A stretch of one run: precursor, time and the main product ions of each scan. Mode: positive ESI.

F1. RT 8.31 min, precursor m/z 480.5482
87.045:127 95.084:63 98.017:69 115.072:75 163.147:75 240.262:75 338.036:63 435.233:69 461.130:72 461.374:69 465.035:52 465.389:60 478.518:95 480.546:999

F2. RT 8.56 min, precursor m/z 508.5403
142.025:22 165.099:30 175.134:29 233.174:22 256.260:112 256.305:31 257.264:26 284.297:74 430.956:30 484.151:33 505.511:27 506.344:24 506.541:41 508.547:999

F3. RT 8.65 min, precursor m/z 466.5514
89.057:548 157.097:490 182.161:823 195.128:509 202.163:588 224.066:431 225.043:627 239.155:686 240.269:744 250.134:568 300.040:529 372.096:999 420.055:646 422.200:607

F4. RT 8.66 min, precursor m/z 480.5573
87.046:29 100.985:45 149.098:44 221.112:27 226.160:27 265.062:45 329.202:39 353.719:49 408.330:27 460.378:61 465.386:45 478.439:42 478.488:47 480.553:999

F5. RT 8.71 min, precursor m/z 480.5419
121.102:780 139.085:707 213.127:755 215.117:828 229.913:512 277.144:658 295.197:780 381.332:560 390.301:536 405.189:658 453.370:536 476.345:999 477.422:755 478.535:755

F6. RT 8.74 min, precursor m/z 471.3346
151.040:531 180.098:215 417.137:253 433.303:240 468.310:240 468.492:329 468.548:999 469.094:215 469.318:620 469.553:443

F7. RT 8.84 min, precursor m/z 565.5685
118.094:98 280.270:98 281.294:111 282.280:743 299.307:256 309.330:286 310.312:999 311.314:131 327.336:197 546.463:92 562.304:153 562.341:103 563.375:135 565.570:936

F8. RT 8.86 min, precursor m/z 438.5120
87.044:83 97.910:74 98.984:999 100.991:85 109.102:70 116.996:54 142.093:66 161.820:45 163.128:85 199.168:70 208.908:50 433.230:43 436.379:79 436.966:46

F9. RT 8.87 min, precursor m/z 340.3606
117.070:77 135.119:60 149.126:92 217.202:92 261.115:57 321.316:92 338.023:72 338.336:141 338.384:69 340.357:999

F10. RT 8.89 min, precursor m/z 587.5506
80.950:80 88.054:96 117.089:69 189.132:69 203.136:75 211.128:73 283.262:160 312.250:89 323.295:78 478.007:80 570.390:69 584.562:135 586.048:425 587.552:999

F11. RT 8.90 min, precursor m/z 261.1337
149.131:93 159.088:64 175.064:61 189.077:42 208.887:51 231.042:88 247.055:76 259.170:44 261.133:999

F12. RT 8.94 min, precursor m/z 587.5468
108.085:25 173.163:25 203.128:36 233.168:31 259.770:24 293.702:28 311.285:34 468.327:23 539.028:34 551.266:28 558.015:39 584.559:38 585.571:107 587.548:999

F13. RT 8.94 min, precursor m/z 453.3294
143.135:73 187.036:757 188.014:63 217.156:85 225.061:51 262.906:44 319.184:63 391.210:65 420.723:82 448.060:48 450.387:58 451.209:85 453.335:999

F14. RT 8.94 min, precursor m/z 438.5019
87.044:58 98.983:474 100.111:50 116.989:48 136.111:58 152.062:62 202.164:66 240.872:46 242.289:120 268.167:54 419.360:52 421.320:54 436.412:46 438.504:999

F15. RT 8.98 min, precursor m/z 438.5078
80.974:61 98.984:925 116.992:65 189.073:52 191.033:46 228.123:48 377.188:61 390.214:54 436.198:39 436.981:48 438.503:999

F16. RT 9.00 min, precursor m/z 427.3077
117.087:126 123.079:85 149.061:104 165.087:223 167.067:129 189.093:138 190.900:154 233.148:82 262.821:104 281.097:82 424.484:82 425.301:122 425.346:94 427.303:999

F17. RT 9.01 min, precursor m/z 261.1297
133.065:44 146.061:101 147.063:66 175.064:170 188.068:111 231.032:86 261.131:999

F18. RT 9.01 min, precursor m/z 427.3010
123.120:98 137.132:83 162.068:110 163.124:116 172.210:110 175.115:83 199.109:83 201.137:95 233.148:83 361.314:83 379.307:101 425.444:83 425.493:95 427.302:999

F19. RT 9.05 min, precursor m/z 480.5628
98.980:435 133.086:515 225.222:370 226.219:500 261.174:435 282.249:676 282.279:999 283.273:370 309.249:628 344.803:483 433.347:515 478.399:451 478.499:612 478.555:483

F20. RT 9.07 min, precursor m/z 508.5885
113.129:534 140.144:588 209.079:383 256.264:588 256.299:397 257.266:999 281.919:466 284.296:397 342.413:520 343.089:424 432.424:506 460.452:506 506.493:643 506.529:452

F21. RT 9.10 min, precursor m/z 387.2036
109.055:67 167.057:74 196.182:54 223.076:85 305.317:46 339.249:54 341.191:282 371.217:118 383.821:54 385.264:184 385.301:44 385.334:49 387.198:999

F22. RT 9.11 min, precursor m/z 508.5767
89.059:35 130.120:37 149.911:40 196.067:51 227.182:37 254.251:33 256.262:96 268.844:32 284.296:69 299.284:32 329.200:35 491.376:35 506.346:44 508.575:999

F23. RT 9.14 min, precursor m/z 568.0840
281.294:160 282.241:37 282.280:999 283.280:185 299.305:151 300.306:66 309.326:139 310.312:876 311.316:230 312.316:46 327.335:177 328.339:60 565.567:629 566.570:425

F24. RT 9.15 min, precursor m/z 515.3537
81.072:81 107.081:81 168.919:133 180.877:72 190.901:121 283.260:75 290.835:78 338.225:97 431.344:78 461.239:78 472.490:109 512.520:133 513.431:85 515.356:999

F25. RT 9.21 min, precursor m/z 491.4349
98.982:70 187.038:462 188.041:35 227.080:36 299.698:46 339.297:31 373.127:56 401.201:31 420.288:42 453.334:999 454.331:35 471.520:38 488.328:31 488.386:56

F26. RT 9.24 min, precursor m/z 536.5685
87.043:178 167.069:142 185.147:92 223.070:73 282.281:999 284.297:79 299.313:81 311.140:100 497.009:84 533.353:89 534.502:113 534.564:81 534.594:139 536.574:637

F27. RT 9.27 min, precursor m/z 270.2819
112.079:102 123.117:88 158.149:85 175.154:95 189.126:78 270.279:999

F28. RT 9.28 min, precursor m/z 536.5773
100.073:51 140.067:66 173.174:54 221.137:44 256.229:46 281.054:43 281.296:194 282.278:281 283.273:74 284.293:117 299.060:70 533.508:66 534.562:109 536.577:999

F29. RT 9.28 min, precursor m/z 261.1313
176.067:55 231.025:43 238.869:43 258.728:62 261.131:999

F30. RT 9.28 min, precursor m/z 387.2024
133.086:89 188.915:65 205.212:119 223.057:72 242.110:85 338.309:55 339.338:60 340.333:75 341.192:142 371.231:75 385.185:55 385.255:216 385.289:137 387.197:999

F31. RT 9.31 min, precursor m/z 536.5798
145.097:58 171.122:62 282.280:643 283.283:81 284.291:247 285.288:74 299.301:120 300.279:76 372.101:83 466.397:70 529.406:100 534.564:257 534.625:85 536.583:999

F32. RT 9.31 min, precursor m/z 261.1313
119.087:64 123.081:66 162.100:88 175.059:133 188.052:61 219.871:82 231.031:154 261.128:999

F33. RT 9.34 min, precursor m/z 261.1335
91.978:81 147.070:65 188.073:79 203.184:53 231.025:79 261.131:999

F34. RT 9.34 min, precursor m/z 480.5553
98.984:82 239.144:43 256.264:73 259.117:54 310.117:52 312.149:41 476.024:46 476.451:66 477.313:43 477.403:57 478.484:63 478.548:43 480.549:999

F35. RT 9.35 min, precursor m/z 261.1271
90.975:76 175.062:81 187.006:60 220.885:62 231.030:95 245.156:57 259.105:65 261.127:999

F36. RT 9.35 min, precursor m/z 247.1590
124.063:78 124.086:999 125.092:119 148.090:56 149.089:48 165.113:41 189.112:95 201.130:54 206.136:48

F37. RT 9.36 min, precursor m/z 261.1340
163.008:34 175.059:100 176.064:38 231.025:38 259.108:28 261.131:999

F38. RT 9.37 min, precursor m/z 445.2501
85.097:426 107.963:386 219.095:360 259.239:426 343.002:320 353.238:493 392.776:520 399.237:506 433.149:479 439.094:533 442.397:453 442.533:386 443.316:999 443.332:893

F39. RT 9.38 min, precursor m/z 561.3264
226.955:205 281.293:103 282.280:468 291.146:100 296.291:106 299.305:163 309.333:214 310.312:797 327.341:151 417.366:103 432.364:115 559.387:999 559.531:202 561.323:812

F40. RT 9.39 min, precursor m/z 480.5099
196.132:37 215.209:28 219.880:40 229.233:35 256.261:74 303.127:32 315.256:32 317.166:28 341.360:29 406.394:45 465.379:29 477.478:34 478.447:35 480.516:999

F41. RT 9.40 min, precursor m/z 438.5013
87.043:69 98.984:353 100.991:35 116.994:75 122.939:47 172.093:37 203.125:35 213.073:34 240.265:46 267.190:43 319.205:58 421.362:41 436.223:41 438.505:999

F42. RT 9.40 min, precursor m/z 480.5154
87.045:28 98.983:24 124.939:26 144.134:26 165.162:30 186.188:25 226.216:25 229.236:25 256.267:100 311.241:28 375.059:26 424.776:33 476.385:26 480.518:999

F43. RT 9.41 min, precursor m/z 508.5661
89.059:652 145.082:530 181.989:550 229.126:713 256.260:999 282.270:856 284.290:530 331.797:530 339.164:510 341.080:530 361.216:510 468.027:530 506.281:693 506.524:917

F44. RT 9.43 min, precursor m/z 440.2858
87.043:45 117.088:64 177.156:42 199.170:57 204.136:57 239.154:53 265.186:51 271.146:78 309.088:57 363.306:44 397.300:45 420.393:45 438.503:999 440.287:78

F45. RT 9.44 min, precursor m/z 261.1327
162.098:66 175.062:156 176.073:72 198.854:94 231.025:100 232.036:109 243.882:66 261.133:999

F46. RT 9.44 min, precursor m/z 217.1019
198.149:70 217.104:999

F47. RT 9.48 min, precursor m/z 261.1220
92.980:363 96.922:415 130.071:415 175.068:999 178.107:298 188.072:415 217.040:493 246.065:350

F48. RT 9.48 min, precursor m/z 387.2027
80.946:58 125.136:36 133.098:68 218.924:38 283.036:41 324.130:51 327.828:40 330.334:49 339.346:41 341.183:81 342.193:57 360.204:70 385.257:381 387.200:999

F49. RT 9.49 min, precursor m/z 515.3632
99.084:642 166.924:571 175.125:595 176.898:761 190.914:737 284.755:761 290.824:737 306.084:690 308.830:737 371.157:571 449.541:999 499.502:571 511.819:785 512.539:690

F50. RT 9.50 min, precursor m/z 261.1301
138.104:52 157.081:59 175.062:72 188.071:55 203.107:59 231.032:59 259.114:46 259.188:50 261.130:999

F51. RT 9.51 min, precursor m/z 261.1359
135.005:773 147.067:644 188.065:644 196.166:999

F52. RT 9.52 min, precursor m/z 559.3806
80.948:82 87.044:539 190.906:214 203.130:143 223.068:79 261.171:85 280.262:79 372.095:85 556.346:103 556.407:124 556.528:217 557.387:159 557.534:132 559.384:999

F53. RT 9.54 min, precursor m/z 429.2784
90.974:153 112.035:98 127.166:122 165.096:194 167.070:301 175.072:64 192.082:70 193.083:70 285.044:52 291.742:49 341.293:113 391.142:87 412.103:70 427.303:999

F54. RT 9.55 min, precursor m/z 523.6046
140.046:18 180.170:19 190.901:100 191.911:18 270.312:44 337.870:19 352.817:20 459.962:23 480.517:40 504.688:22 507.422:22 521.412:18 521.590:26 523.601:999

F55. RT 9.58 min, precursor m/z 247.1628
80.948:34 107.061:46 107.962:35 124.087:999 125.080:44 126.047:25 148.075:35 189.112:68 206.137:133 247.166:152

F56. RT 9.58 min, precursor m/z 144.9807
121.966:999 131.962:168 144.982:160

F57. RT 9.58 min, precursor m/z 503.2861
154.002:100 217.115:123 227.204:106 237.110:86 249.233:93 288.024:96 313.194:86 350.184:110 385.281:86 457.273:120 463.395:90 501.116:103 501.373:103 503.283:999

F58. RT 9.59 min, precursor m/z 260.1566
90.945:893 90.978:999 147.066:425 148.068:425 175.061:340 176.065:999 258.278:701

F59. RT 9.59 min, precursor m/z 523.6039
125.129:20 147.061:16 188.906:31 190.900:37 270.317:23 283.267:14 439.219:13 480.097:14 480.528:17 520.540:28 520.585:28 521.302:26 521.552:23 523.603:999

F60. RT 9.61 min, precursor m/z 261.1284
91.053:968 175.060:781 175.112:999 177.046:718 198.183:624 231.030:781

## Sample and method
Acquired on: maXis
Study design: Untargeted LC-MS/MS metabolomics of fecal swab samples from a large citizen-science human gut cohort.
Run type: blank
Study: AmericanGut3K dataset
Accession: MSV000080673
